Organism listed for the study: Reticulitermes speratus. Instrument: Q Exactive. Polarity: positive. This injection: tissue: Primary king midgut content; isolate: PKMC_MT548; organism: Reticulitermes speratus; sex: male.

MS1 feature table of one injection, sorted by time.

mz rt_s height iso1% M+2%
304.266 1781 6.2e4 - -
626.216 1781 5.3e4 - -
916.569 1784 4.2e4 - -
384.839 1784 2.2e4 - -
298.073 1785 2.2e4 - -
609.389 1787 3.0e4 - -
355.284 1787 2.6e4 - -
304.272 1789 2.2e4 - -
320.207 1792 2.3e4 - -
373.963 1794 2.9e4 - -
776.580 1797 2.8e4 - -
639.484 1799 3.5e4 - -
273.062 1799 2.1e4 - -
304.230 1801 5.4e4 - -
304.263 1801 3.3e4 - -
306.894 1801 3.0e4 - -
330.977 1801 2.8e4 - -
434.854 1801 2.2e4 - -
304.195 1802 2.3e4 - -
446.291 1804 3.5e4 - -
319.055 1804 2.4e4 - -
704.523 1805 4.8e4 52 -
379.098 1807 2.8e4 - -
395.071 1807 2.6e4 - -
361.913 1807 2.2e4 - -
430.389 1808 2.6e4 - -
369.125 1808 2.3e4 - -
236.908 1810 4.9e4 - -
305.242 1810 2.2e4 - -
653.415 1810 2.1e4 - -
784.491 1811 2.5e4 - -
788.543 1811 2.1e4 - -
692.523 1817 3.4e4 - -
489.398 1817 2.3e4 - -
571.280 1818 2.4e4 - -
689.560 1820 3.3e4 - -
537.355 1820 3.0e4 - -
677.560 1821 6.7e4 40 -
222.170 1825 2.9e4 - -
834.240 1825 2.4e4 - -
